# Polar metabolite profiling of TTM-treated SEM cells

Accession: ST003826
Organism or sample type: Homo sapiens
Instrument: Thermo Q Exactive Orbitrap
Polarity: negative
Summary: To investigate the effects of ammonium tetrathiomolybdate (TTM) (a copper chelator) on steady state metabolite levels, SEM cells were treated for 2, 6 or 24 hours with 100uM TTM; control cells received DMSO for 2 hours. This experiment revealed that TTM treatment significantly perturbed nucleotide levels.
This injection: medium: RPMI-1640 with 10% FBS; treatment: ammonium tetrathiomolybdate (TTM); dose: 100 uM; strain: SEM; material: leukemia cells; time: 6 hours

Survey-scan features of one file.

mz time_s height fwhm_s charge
397.062 798 2.3e5 89 -
130.014 798 2.2e5 18 -
316.039 798 2.2e5 34 -
200.997 798 2.1e5 344 -
228.999 799 7.3e5 14 -
297.036 799 2.8e5 19 -
384.057 799 2.5e5 124 -
415.051 800 3.4e5 92 -
315.035 803 1.5e6 30 -
270.025 803 9.7e5 31 1
149.009 803 3.9e5 25 -
286.020 803 3.6e5 71 -
215.997 803 2.1e5 19 -
367.052 804 7.4e5 46 -
370.041 804 5.7e5 28 -
350.036 804 4.6e5 14 -
312.036 804 3.2e5 102 -
196.025 804 3.0e5 129 -
316.031 805 1.1e6 24 1
327.035 805 6.5e5 104 -
388.051 805 2.6e5 85 -
326.051 805 2.2e5 123 -
303.035 806 2.1e6 52 1
359.025 806 1.5e6 38 1
403.052 806 9.2e5 51 -
174.988 806 7.9e5 12 -
445.062 806 4.2e5 80 -
262.020 806 3.5e5 27 -
414.067 806 2.5e5 74 -
447.041 806 2.3e5 65 -
115.999 806 2.1e5 18 -
361.041 807 1.1e6 92 -
394.062 807 5.6e5 15 -
265.020 809 2.4e6 17 1
187.024 809 2.2e6 20 1
175.024 809 9.2e5 27 -
154.998 809 7.0e5 33 -
400.051 809 3.4e5 67 -
285.036 810 2.7e5 32 -
429.067 812 2.4e5 108 -
210.004 813 2.4e6 15 1
331.030 813 2.0e6 39 1
166.014 813 1.4e6 18 -
251.040 813 3.8e5 18 -
364.051 813 2.9e5 35 -
225.004 815 2.1e6 33 1
122.024 815 7.0e5 31 -
433.062 815 5.4e5 99 -
383.025 815 4.7e5 30 -
376.051 815 2.9e5 51 -
140.983 816 2.6e6 14 1
342.044 816 1.4e6 17 1
287.004 816 9.7e5 18 -
502.012 816 2.8e5 12 -
281.030 816 2.7e5 65 -
364.026 816 2.6e5 15 -
284.041 817 3.4e5 64 -
240.051 818 1.6e6 14 1
210.992 818 5.8e5 13 -
216.051 818 4.6e5 14 -
159.527 818 3.7e5 13 -
475.072 818 2.6e5 115 -
373.041 819 1.9e6 34 1
419.046 819 1.1e6 41 1
323.025 819 6.8e5 34 -
199.024 819 5.0e5 111 -
302.015 819 3.5e5 19 -
487.072 819 2.5e5 30 -
355.051 820 6.2e5 18 -
198.988 824 2.0e6 15 1
282.025 824 5.5e5 24 -
284.004 824 2.4e5 20 -
264.998 824 2.3e5 21 -
319.013 824 2.1e5 17 -
299.004 825 2.5e5 19 -
334.041 826 1.0e6 22 1
457.061 828 2.3e5 69 -
288.949 829 8.4e5 46 -
431.046 829 3.3e5 81 -
351.036 829 2.9e5 14 -
257.981 829 2.8e5 15 -
270.938 829 2.1e5 13 -
151.003 831 1.4e6 27 1
194.993 831 6.4e5 44 -
449.057 831 4.1e5 69 -
369.046 831 3.5e5 93 -
346.041 831 2.9e5 75 -
324.036 831 2.7e5 98 -
427.051 831 2.4e5 77 -
153.112 831 2.1e5 25 -
263.004 831 2.1e5 20 -
437.057 832 1.2e6 24 1
123.009 832 1.1e6 30 -
255.014 832 6.3e5 84 -
315.046 832 6.1e5 21 -
112.004 832 5.9e5 14 -
377.036 832 5.4e5 103 -
385.041 832 4.9e5 75 -
365.036 832 4.8e5 58 -
355.031 832 4.6e5 153 -
328.031 832 3.7e5 99 -
358.041 832 3.5e5 74 -
208.025 832 2.7e5 63 -
443.046 832 2.2e5 110 -
345.010 833 1.2e6 19 1
292.031 833 5.3e5 43 -
237.025 833 5.2e5 23 -
399.057 833 2.7e5 88 -
413.036 833 2.7e5 70 -
339.035 833 2.6e5 109 -
281.014 833 2.5e5 21 -
183.988 833 2.5e5 19 -
295.009 839 5.0e5 25 -
407.047 839 4.2e5 85 -
247.009 841 1.7e6 17 1
240.998 841 1.4e6 24 -
239.019 841 4.3e5 197 -
293.015 841 3.7e5 59 -
273.025 843 1.9e6 51 1
522.072 843 2.4e5 20 -
259.009 844 1.6e6 20 1
409.062 844 4.2e5 20 -
238.983 844 2.6e5 23 -
304.031 845 6.0e5 19 -
298.020 845 4.7e5 25 -
212.020 848 8.7e5 17 -
325.041 848 4.1e5 17 -
401.036 849 6.1e5 51 -
256.009 849 4.8e5 46 -
473.057 850 2.3e5 75 -
329.051 851 9.5e5 27 -
367.972 851 2.6e5 18 -
310.020 851 2.4e5 71 -
124.040 851 2.3e5 61 -
289.020 852 2.3e6 45 1
227.019 852 1.0e6 38 -
347.025 852 8.4e5 104 1
387.020 852 7.0e5 17 -
251.015 852 6.3e5 124 -
204.999 852 2.6e5 17 -
332.025 852 2.5e5 66 -
317.015 854 8.2e5 21 1
257.981 854 3.3e5 6 -
396.969 854 2.9e5 9 -
155.000 857 2.4e5 35 -
241.035 861 4.2e5 21 -
329.015 862 4.3e5 85 -
302.015 864 2.4e6 15 1
131.082 865 7.5e5 27 -
213.999 865 7.0e5 16 -
112.937 865 5.4e5 66 -
196.976 868 2.1e6 15 1
183.112 868 1.3e6 27 -
170.009 868 4.0e5 19 -
194.009 868 2.1e5 24 -
375.020 869 4.0e5 41 -
228.015 869 2.4e5 14 -
138.093 869 2.1e5 24 -
210.972 870 9.4e5 5 -
195.086 870 5.0e5 29 -
257.981 870 2.7e5 5 -
209.976 870 2.4e5 8 -
195.905 874 1.0e6 61 1
192.911 874 3.5e5 63 -
116.928 875 2.9e6 70 -
305.015 875 5.8e5 75 -
117.928 875 3.4e5 66 -
275.004 876 1.6e6 19 1
155.000 876 2.1e5 8 -
231.014 877 4.4e5 22 -
226.983 877 2.2e5 12 -
258.025 882 4.5e5 18 -
381.031 882 2.6e5 21 -
389.036 883 7.8e5 51 -
149.009 883 2.9e5 19 -
325.020 884 9.2e5 21 1
252.014 884 2.5e5 20 -
272.883 885 1.6e6 65 -
273.883 885 3.6e5 58 -
196.903 885 3.0e5 60 -
350.860 885 2.8e5 39 -
225.999 888 1.9e6 19 1
209.009 888 1.7e6 24 1
228.999 894 1.2e6 17 -
249.025 894 4.8e5 18 -
221.009 895 2.9e5 21 -
228.015 896 6.6e5 14 -
187.025 900 8.9e5 15 -
259.009 901 3.5e6 15 1
252.999 901 1.3e6 45 -
272.012 902 2.0e6 17 -
165.019 902 8.7e5 288 -
182.046 902 7.7e5 142 -
155.035 902 3.5e5 37 -
396.969 902 2.3e5 13 -
153.019 903 6.8e5 36 -
258.920 904 5.2e5 291 -
137.024 906 5.3e5 37 -
241.994 906 3.1e5 18 -
335.025 907 1.5e6 18 1
127.999 907 3.9e5 219 -
273.013 907 3.6e5 17 -
298.913 909 2.4e5 211 -
155.000 913 2.7e5 63 -
198.954 914 5.3e5 345 -
312.036 916 2.8e5 29 -
275.004 917 2.5e6 14 1
231.014 917 4.5e5 15 -
213.981 919 1.5e6 29 -
229.994 927 2.3e5 19 -
364.991 928 2.3e6 6 1
279.052 928 1.8e6 10 -
249.042 928 6.2e5 7 -
217.035 928 3.7e5 8 -
257.981 928 2.7e5 10 -
309.063 931 8.2e5 10 -
444.947 935 5.2e5 25 1
171.030 935 4.2e5 21 -
287.004 937 2.1e6 23 1
210.988 939 3.1e5 24 -
242.978 947 9.7e5 12 1
313.020 948 1.3e6 17 1
256.993 948 2.5e5 94 -
419.047 948 2.3e5 21 -
335.016 954 9.7e5 6 -
257.981 954 6.6e5 5 -
201.004 954 4.9e5 5 -
157.014 954 4.4e5 5 -
293.051 954 3.7e5 7 -
288.949 956 1.2e6 6 -
210.972 956 8.9e5 5 -
217.035 956 5.3e5 5 -
316.981 956 3.8e5 6 -
239.003 956 3.6e5 7 -
287.953 956 3.4e5 6 -
334.991 956 2.4e5 8 -
209.976 956 2.2e5 8 -
357.010 957 4.5e5 26 -
311.982 957 2.1e5 13 -
214.983 958 2.8e6 14 1
336.898 961 3.4e5 196 -
389.036 964 9.5e5 19 1
253.994 964 2.4e5 18 -
387.020 965 2.5e5 57 -
244.993 965 2.2e5 17 -
268.993 970 1.6e6 34 1
208.934 970 3.6e5 79 -
280.993 970 2.8e5 26 1
305.015 970 2.8e5 18 -
225.004 971 1.1e6 21 1
210.972 975 9.4e5 5 -
359.025 975 8.0e5 19 -
217.035 975 5.3e5 5 -
335.016 975 4.9e5 5 -
262.953 975 3.2e5 5 -
157.014 975 3.2e5 6 -
366.927 975 2.7e5 14 -
270.938 975 2.7e5 7 -
340.930 975 2.6e5 32 -
257.981 975 2.3e5 6 -
406.902 977 1.0e6 147 1
238.983 978 2.3e5 42 -
235.953 979 9.6e5 74 -
170.997 979 3.4e5 92 -
240.999 980 8.3e5 18 -
231.974 980 3.3e5 21 -
313.930 988 9.8e5 73 -
237.004 988 2.4e5 55 -
268.009 989 9.9e5 19 -
106.041 991 4.2e5 8 -
109.040 991 3.7e5 7 -
83.025 991 3.0e5 5 -
256.236 994 3.9e5 5 -
364.991 995 1.9e6 6 1
217.035 995 2.5e5 6 -
155.947 1001 2.4e5 53 -
253.994 1007 2.2e5 20 -
328.925 1008 6.3e5 196 -
194.939 1008 2.7e5 198 -
396.969 1012 2.6e5 14 -
335.016 1014 3.1e5 6 -
217.035 1015 3.8e5 8 -
335.016 1021 1.9e6 5 -
217.035 1021 1.2e6 5 -
210.972 1021 1.2e6 5 -
293.051 1021 8.1e5 5 -
257.981 1021 6.5e5 7 -
157.014 1021 5.4e5 5 -
239.003 1021 5.2e5 5 -
316.981 1021 4.5e5 5 -
334.991 1021 3.5e5 5 -
247.045 1021 3.2e5 6 -
287.953 1021 2.9e5 5 -
173.009 1021 2.8e5 5 -
221.030 1021 2.6e5 7 -
187.025 1021 2.4e5 5 -
231.051 1021 2.4e5 6 -
263.040 1021 2.2e5 5 -
392.863 1025 2.5e5 116 -
105.019 1028 2.8e6 34 -
88.988 1028 2.7e6 5 -
279.052 1028 2.1e6 4 -
335.016 1028 1.8e6 5 -
288.949 1028 1.1e6 6 -
210.972 1028 1.1e6 5 -
217.035 1028 8.0e5 5 -
293.051 1028 6.8e5 5 -
321.000 1028 5.8e5 5 -
257.981 1028 4.7e5 5 -
392.986 1028 4.5e5 5 -
316.980 1028 4.1e5 5 -
239.003 1028 4.0e5 5 -
287.953 1028 3.1e5 6 -
209.976 1028 3.1e5 5 -
334.991 1028 3.0e5 5 -
394.991 1028 2.7e5 55 -
270.938 1028 2.6e5 5 -
247.045 1028 2.6e5 5 -
308.995 1028 2.5e5 7 -
394.986 1028 2.3e5 69 -
201.040 1028 2.1e5 4 -
262.953 1028 2.1e5 5 -
106.041 1029 4.3e5 10 -
154.947 1032 2.3e6 114 -
173.957 1032 8.3e5 114 -
237.124 1032 7.3e5 313 -
292.891 1032 2.9e5 10 -
232.924 1033 1.5e6 59 -
310.902 1033 3.2e5 11 -
233.924 1033 2.3e5 59 -
128.010 1035 2.1e5 275 -
157.014 1037 2.9e5 6 -
105.019 1038 2.5e6 46 -
288.949 1038 1.1e6 6 -
239.003 1038 3.9e5 6 -
386.972 1038 2.5e5 6 -
287.953 1038 2.5e5 7 -
308.995 1038 2.4e5 17 -
270.938 1038 2.3e5 7 -
279.052 1039 3.1e6 6 -
88.988 1039 3.1e6 6 -
335.016 1039 2.3e6 5 1
309.063 1039 1.4e6 6 -
217.035 1039 1.0e6 6 -
210.972 1039 1.0e6 6 -
249.042 1039 7.0e5 10 -
293.051 1039 6.5e5 6 -
257.981 1039 6.0e5 5 -
274.000 1039 5.5e5 6 -
330.039 1039 4.1e5 6 -
502.022 1039 3.7e5 7 -
316.980 1039 3.7e5 6 -
259.984 1039 3.6e5 49 -
167.004 1039 3.4e5 6 -
271.057 1039 3.3e5 7 -
152.988 1039 3.3e5 123 -
201.004 1039 3.0e5 6 -
247.045 1039 2.8e5 6 -
175.024 1039 2.8e5 6 -
201.051 1039 2.7e5 10 -
120.999 1039 2.5e5 6 -
394.938 1039 2.3e5 68 -
165.996 1039 2.2e5 7 -
201.040 1039 2.1e5 7 -
263.040 1039 2.1e5 8 -
96.977 1044 4.1e5 12 -
250.947 1044 3.4e5 191 -
166.054 1045 1.1e6 383 -
252.998 1046 3.7e5 18 -
350.975 1047 7.5e5 79 -
365.994 1050 7.8e5 11 -
279.052 1050 7.2e5 6 -
335.016 1050 6.4e5 11 -
106.041 1051 4.8e5 4 -
109.040 1051 3.9e5 6 -
165.092 1061 2.6e5 275 -
293.175 1064 1.4e6 343 1
268.993 1065 5.2e5 17 1
314.885 1065 2.4e5 141 -
174.954 1067 6.0e5 112 -
128.035 1075 9.7e5 22 -
281.150 1075 3.1e5 120 -
96.977 1076 4.2e5 36 -
239.140 1076 3.4e5 140 -
251.015 1077 6.6e5 105 -
204.913 1077 2.2e5 63 -
188.020 1079 3.4e5 115 -
172.970 1079 2.5e5 170 -
153.997 1081 3.4e6 20 -
105.019 1081 2.0e6 17 -
94.993 1081 4.4e5 149 -
364.991 1082 3.3e6 5 -
100.985 1082 7.8e5 78 -
257.981 1082 3.2e5 5 -
366.986 1082 2.7e5 6 -
335.016 1082 2.6e5 5 -
127.999 1083 4.2e5 59 -
146.966 1088 3.8e5 12 -
244.905 1088 3.2e5 32 -
335.016 1088 2.9e5 5 -
